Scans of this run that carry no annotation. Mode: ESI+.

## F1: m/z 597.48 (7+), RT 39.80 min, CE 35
661.03=100
642.14=83
770.38=20
1961.22=12
639.25=10
1985.75=8
760.13=7
608.37=7
788.32=6
630.87=6
750.75=5
1981.19=5
405.97=4
725.25=4
657.90=4
1976.20=4
1994.24=4
1958.18=4
566.96=4
810.56=3
672.89=3
218.95=3

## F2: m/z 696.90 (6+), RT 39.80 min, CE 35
792.89=100
770.27=96
807.20=19
760.18=11
661.03=11
788.37=11
842.97=6
810.50=6
806.59=5
674.70=5
789.26=4
1937.18=4
1898.70=3
906.26=3
766.73=3
642.17=3
755.05=3
406.10=2
1013.48=2
1978.24=2
771.29=2

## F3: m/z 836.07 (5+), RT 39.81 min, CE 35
770.45=100
962.96=89
810.50=61
962.32=46
1123.59=44
793.04=43
1918.43=40
990.94=33
760.29=32
811.58=25
789.80=25
1958.01=21
788.64=19
1946.06=19
923.60=17
1012.95=16
1941.12=16
1977.80=16
1001.52=15
1988.34=15
667.73=13
815.34=12

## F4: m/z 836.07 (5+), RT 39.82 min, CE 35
962.56=100
770.26=56
810.57=44
1123.33=28
792.85=21
1013.09=18
990.87=18
1961.96=18
811.55=17
759.89=16
814.55=14
789.72=12
1979.68=11
923.65=11
760.51=9
405.87=9
906.24=8
1124.09=8
1918.16=8
1939.02=7
1001.47=7
1088.96=7

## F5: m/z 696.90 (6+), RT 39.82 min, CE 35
793.05=100
770.42=93
1993.42=35
806.81=16
1995.18=14
760.46=12
807.59=10
788.46=9
661.04=7
789.25=7
843.01=6
1980.47=5
1926.32=4
1998.33=4
674.91=4
810.54=4
1999.06=3
811.49=3
642.20=3
1910.61=2
766.93=2
1977.86=2

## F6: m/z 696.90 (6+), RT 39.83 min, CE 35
770.23=100
792.85=85
807.08=16
1981.00=14
760.16=13
1803.33=9
1953.77=9
660.94=9
788.25=8
1995.59=8
1977.14=6
810.55=5
1904.73=4
842.69=4
755.25=4
1948.11=4
805.15=3
789.13=3
1990.97=3
674.66=3
1932.87=3
766.75=3

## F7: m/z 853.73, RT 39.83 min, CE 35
810.56=100
811.59=43
827.87=39
802.89=38
805.36=34
830.24=33
841.75=28
817.71=26
837.59=25
755.96=19
842.65=18
840.25=18

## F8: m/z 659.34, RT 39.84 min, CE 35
489.33=100
415.21=21
245.10=20
387.25=6
512.35=2

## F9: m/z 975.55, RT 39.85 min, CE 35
810.57=100
962.51=95
923.78=69
899.75=60
940.80=57
940.06=55
960.01=52
930.53=46
946.97=39
903.32=38
859.80=36
811.59=35
965.79=35
927.10=32
864.52=31
870.99=29
836.03=29
924.79=27
957.58=26

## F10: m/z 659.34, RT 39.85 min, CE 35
489.22=100
245.16=21
415.19=17
387.30=6

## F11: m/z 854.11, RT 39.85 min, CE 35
810.46=100
811.54=59
841.50=45
820.96=31
837.21=29
840.22=27
805.34=24
830.07=24
835.98=22
739.61=21
842.14=20
844.36=20
405.89=20
827.08=19
812.59=17
794.34=17

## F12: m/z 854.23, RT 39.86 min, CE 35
810.57=100
830.03=39
811.58=29
802.23=27
837.20=24
739.24=23
842.96=21
405.93=19
820.84=19
827.53=17
841.71=17
840.72=16
667.59=16
812.54=15
745.51=15
805.14=14
713.50=14
839.07=13
803.15=12

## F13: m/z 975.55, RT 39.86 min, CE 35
810.56=100
940.02=82
965.75=57
940.80=52
811.51=48
962.63=47
961.87=47
943.58=34
923.48=34
900.12=33
934.11=30

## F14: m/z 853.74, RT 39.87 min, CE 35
810.52=100
811.54=41
837.32=22
821.08=21
806.90=19
830.10=17
808.82=17
841.91=16
812.65=15

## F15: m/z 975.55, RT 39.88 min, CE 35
810.62=100
940.59=72
962.85=68
871.09=52
899.60=49
930.17=45
811.61=43
924.96=41
923.65=41
946.87=39
948.83=39
953.22=39
910.05=36
960.07=35
889.91=34
945.54=34

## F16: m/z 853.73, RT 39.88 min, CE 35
810.57=100
811.55=40
844.00=30
830.00=25
841.80=18
405.88=18
842.83=17
779.80=16
821.07=16
809.50=15
812.81=15
837.31=15
808.60=14

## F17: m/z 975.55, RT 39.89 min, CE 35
810.51=100
940.22=85
941.02=57
874.35=55
946.90=51
923.68=47
871.20=46
962.39=46
945.60=44
811.54=43
959.69=38
739.16=36
910.36=33
900.08=30
928.33=28
924.73=28
808.91=28

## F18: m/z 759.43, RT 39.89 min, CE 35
744.88=100
725.83=85
739.30=71
747.32=57
726.70=55
740.21=50
406.02=49
582.44=47
710.37=41
730.80=40

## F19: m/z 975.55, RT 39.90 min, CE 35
940.33=100
810.40=68
962.76=58
923.79=49
953.53=37
871.14=35
965.76=34
899.89=33
960.08=32
811.55=32
924.80=31
808.62=26
929.29=26
934.43=23
872.26=22
930.23=21

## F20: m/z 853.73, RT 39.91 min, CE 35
810.57=100
830.14=62
811.69=59
836.84=33
841.57=33
808.66=32
839.92=31
405.92=29
827.48=26
805.69=24
840.59=23
837.57=20

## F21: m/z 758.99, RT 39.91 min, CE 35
738.93=100
746.84=66
405.94=60
742.87=51
744.89=44
733.91=43
745.65=42
735.79=42
726.50=37
748.15=37
736.50=36
749.79=34
724.16=33

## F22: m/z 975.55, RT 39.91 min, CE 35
810.63=100
940.40=75
928.74=56
946.78=42
966.02=38
899.69=29
934.07=27
811.57=26
948.59=26
963.23=25
962.42=25
871.54=25
923.87=25
843.02=25
896.42=24
930.07=23
924.89=22

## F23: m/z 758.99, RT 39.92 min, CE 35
739.02=100
744.93=79
746.75=79
745.83=67
748.39=65
743.03=62
405.89=59
726.20=46
749.06=45
734.26=43
750.77=41

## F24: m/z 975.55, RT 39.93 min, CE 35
940.29=100
810.58=96
811.67=57
923.69=49
953.52=49
962.56=46
874.01=46
871.22=41
946.56=39
910.41=39
900.04=38
960.21=38
965.86=38
929.67=36
928.85=32
914.11=29
934.26=29
924.74=26

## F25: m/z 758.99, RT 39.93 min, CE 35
746.97=100
739.15=79
745.34=59
736.28=52
406.00=49
734.45=42
748.85=40
728.69=36
737.51=34
749.90=31
747.88=28
740.88=25

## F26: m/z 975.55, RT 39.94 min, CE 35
810.53=100
940.64=68
871.20=58
965.59=56
928.20=48
962.73=46
945.42=42
923.72=41
924.78=40
930.58=38
914.12=38
929.60=35
934.10=35
864.22=31
936.78=31
811.62=31

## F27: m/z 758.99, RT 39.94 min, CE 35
726.69=100
734.43=86
748.85=78
745.62=56
405.95=50
738.63=41
728.90=41
746.71=41
724.25=40
735.81=39
750.65=38

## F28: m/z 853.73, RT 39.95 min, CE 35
810.56=100
811.60=49
830.50=25
829.69=22
839.87=22
837.94=22
759.88=21
802.33=19
405.71=18
770.66=18
837.31=17
805.31=17
746.02=16
841.81=15
809.11=15
845.28=15

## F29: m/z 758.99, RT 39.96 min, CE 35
747.34=100
739.09=90
734.65=74
728.70=71
746.38=64
740.24=62
745.24=54
726.55=44
735.69=43
749.12=40
406.51=34
744.46=33

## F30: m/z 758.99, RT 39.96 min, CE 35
748.53=100
745.37=68
405.95=66
739.15=61
750.61=57
740.26=53
726.40=52
728.63=42
747.28=41
746.49=31
713.48=29

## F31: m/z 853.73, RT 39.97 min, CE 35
810.64=100
811.52=51
840.15=31
844.25=26
841.49=21
836.85=21
405.81=21
830.33=18
837.62=16
805.05=16
838.73=15
808.64=14
713.63=14
812.51=13
825.20=12
739.31=12
843.18=11
817.67=11
667.65=11

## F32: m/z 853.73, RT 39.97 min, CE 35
810.63=100
841.76=37
811.67=37
830.07=31
844.21=27
837.39=24
843.24=22
815.96=18
802.33=17
739.05=17
770.26=17
667.52=16
807.64=12

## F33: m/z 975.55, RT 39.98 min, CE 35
810.57=100
940.26=85
946.98=46
930.00=45
962.47=42
808.77=37
934.25=36
899.81=35
811.50=33
941.07=30
923.66=29
924.83=28
873.88=27
933.41=25
908.57=25
946.25=25
913.75=25
926.89=23
957.32=23

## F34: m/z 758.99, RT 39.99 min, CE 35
746.76=100
738.87=79
726.44=78
405.99=75
740.08=61
745.58=57
728.69=43
744.97=42
747.75=31
674.64=29

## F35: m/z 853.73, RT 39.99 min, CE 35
810.56=100
841.44=46
811.55=45
830.29=41
840.00=30
842.24=28
405.90=23
809.50=20
836.86=19
827.46=19
713.45=19
812.43=18
837.65=18
813.44=16
794.63=15
667.67=15
770.41=14
838.86=14
808.55=13
760.16=12
825.46=12

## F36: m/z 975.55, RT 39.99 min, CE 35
810.57=100
940.27=84
962.49=72
923.47=47
874.07=43
924.49=41
927.51=35
811.63=34
842.78=32
899.89=31
871.35=31
946.75=30
910.34=28
933.74=27

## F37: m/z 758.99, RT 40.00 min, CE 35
740.11=100
750.67=88
747.11=75
726.72=66
745.73=57
405.95=53
728.60=52
739.02=52
734.17=38
748.18=33

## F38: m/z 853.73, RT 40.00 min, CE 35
810.53=100
841.71=47
811.65=46
840.08=33
836.92=29
808.73=29
830.12=21
804.99=18
812.73=17
550.52=15
739.41=15
777.90=14
769.88=13
405.74=13
778.91=12
713.53=12

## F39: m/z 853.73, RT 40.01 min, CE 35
810.53=100
811.54=52
841.78=33
840.71=27
830.12=25
839.85=22
713.64=21
406.05=20
739.97=14
738.97=14
809.29=14
805.41=14
827.47=13
835.32=13
837.06=13

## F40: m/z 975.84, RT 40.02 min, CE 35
810.60=100
940.11=98
962.61=60
940.90=50
960.12=39
871.24=38
910.35=36
948.76=35
926.95=34
923.62=33
930.11=32
811.59=30
873.86=29
956.28=24
919.49=24
947.02=24
914.06=24

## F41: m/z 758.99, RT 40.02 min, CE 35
747.04=100
739.07=88
748.41=81
736.73=76
746.23=68
405.94=65
745.20=56
726.55=51
728.67=43
582.17=41
710.04=40
742.90=38
734.52=34
733.91=30

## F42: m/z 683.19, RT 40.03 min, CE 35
666.45=100
669.61=82
406.03=54
667.91=41
550.48=32
670.39=29
672.38=26
668.84=22
582.37=21
451.41=19

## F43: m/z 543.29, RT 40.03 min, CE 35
428.23=100
244.13=11
227.16=8
226.11=7
300.12=7
526.31=5
411.26=2
525.58=2

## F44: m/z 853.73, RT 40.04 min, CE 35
810.51=100
811.53=62
841.85=45
844.28=45
829.98=30
840.31=24
812.55=21
809.14=17
405.78=16
821.11=16
842.96=15
830.88=15
837.98=14
815.10=14
667.52=14
755.27=14
713.45=13

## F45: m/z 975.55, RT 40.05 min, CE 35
940.35=100
810.57=77
923.54=63
946.96=57
966.13=52
871.11=42
962.36=38
808.74=37
959.95=34
899.96=34
965.42=33
811.62=33
928.32=32
910.67=31
927.16=31
924.82=29

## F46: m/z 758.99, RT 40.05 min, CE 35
745.36=100
739.10=77
734.58=65
406.13=62
747.04=60
726.51=58
748.96=43
733.84=35
724.20=34
747.82=34
751.05=33
742.47=33
739.86=31
728.92=30

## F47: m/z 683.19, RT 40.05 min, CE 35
669.57=100
666.63=88
406.05=75
667.79=66
672.50=60
673.33=45
550.53=43
665.55=33
582.24=28
644.05=27
652.15=27
661.77=26

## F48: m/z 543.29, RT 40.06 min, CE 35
428.20=100
244.08=11
227.17=9
300.14=7
226.14=7
526.41=5

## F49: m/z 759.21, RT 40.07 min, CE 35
738.98=100
747.95=56
644.03=44
749.65=41
733.64=40
674.79=40
739.78=37
747.01=34

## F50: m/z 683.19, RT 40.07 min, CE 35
666.44=100
669.56=100
667.38=41
405.99=38
652.44=34
550.54=33
671.55=26
664.09=26
670.46=24
650.44=23

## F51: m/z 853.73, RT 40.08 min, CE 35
810.51=100
811.63=41
830.19=34
840.27=32
805.28=30
841.57=23
843.58=19
406.04=19
803.25=18
836.97=18
812.62=17
844.54=17
806.75=14
839.18=14
808.68=14
813.94=13
739.27=13

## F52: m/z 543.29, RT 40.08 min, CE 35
428.22=100
244.04=11
300.13=8
227.20=7
226.15=7
526.31=6
411.27=2

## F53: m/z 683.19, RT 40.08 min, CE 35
666.48=100
669.65=73
667.61=72
550.52=59
406.01=44
652.48=41
671.95=31
643.96=26

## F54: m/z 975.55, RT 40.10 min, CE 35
940.36=100
810.57=83
962.77=63
924.62=36
811.65=33
899.63=32
923.77=31
930.42=28
959.87=27
808.87=27
914.07=27
929.46=23
952.92=23
945.32=22
955.22=22
874.19=22
948.69=21
965.35=20
863.98=20
922.97=20
957.67=20

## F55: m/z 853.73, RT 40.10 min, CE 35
810.49=100
811.57=59
830.21=24
827.46=24
841.88=22
405.84=21
805.35=21
840.18=20
713.54=19
760.50=17
844.32=17
778.66=17
837.48=17
745.75=17
739.20=16
842.87=15
812.61=15
808.82=13
820.99=13
841.20=12

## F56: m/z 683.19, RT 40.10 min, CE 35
669.60=100
666.39=78
672.51=50
406.06=50
550.46=38
660.55=33
670.35=32
667.75=29
634.80=23
671.04=23

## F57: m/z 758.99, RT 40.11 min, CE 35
745.36=100
738.72=92
746.95=71
726.40=63
740.16=55
406.04=53
747.74=50
750.82=41
749.76=35
736.84=35
728.98=33
724.21=31
582.47=29

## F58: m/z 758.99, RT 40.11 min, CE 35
746.97=100
405.94=82
739.06=77
726.31=68
748.06=67
750.33=66
748.89=64
734.30=59
728.75=55
745.70=49
740.03=49
724.15=46

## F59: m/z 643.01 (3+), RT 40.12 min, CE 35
819.21=100
818.55=88
631.75=44
790.34=18
635.65=8
292.12=7
621.61=5
809.98=4
685.00=4
820.30=4
685.81=4
683.86=4
874.31=3
579.06=3
546.28=3
627.03=3
682.27=3
695.26=3
521.92=2
810.80=2
275.25=2
791.15=2

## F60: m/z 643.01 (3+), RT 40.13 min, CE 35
818.76=100
631.69=23
790.24=10
810.25=6
292.05=6
819.72=4
753.09=4
625.78=3
683.76=3
635.59=3
694.86=3
1917.84=2
685.10=2
275.21=2
578.90=2

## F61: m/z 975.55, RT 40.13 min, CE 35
810.53=100
940.34=67
930.24=61
962.45=45
947.02=45
899.70=43
872.82=39
871.43=38
923.80=37
811.63=36
808.83=35
960.10=35
927.44=34
864.37=32
842.97=32
963.23=31
934.24=30
924.60=28
874.42=28

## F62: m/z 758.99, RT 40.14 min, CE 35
747.14=100
750.93=93
748.06=82
726.44=71
749.92=70
739.95=69
745.09=68
406.02=59
745.93=55
736.61=50
748.99=45
728.83=39

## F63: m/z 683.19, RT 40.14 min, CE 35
669.56=100
666.50=78
652.38=46
672.52=45
405.99=43
550.50=42
667.59=38
670.82=32
643.99=22
673.39=21
660.71=21

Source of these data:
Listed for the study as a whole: food metagenome, blank sample
Acquired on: LTQ-FT (Thermo Fisher Scientific)
Sample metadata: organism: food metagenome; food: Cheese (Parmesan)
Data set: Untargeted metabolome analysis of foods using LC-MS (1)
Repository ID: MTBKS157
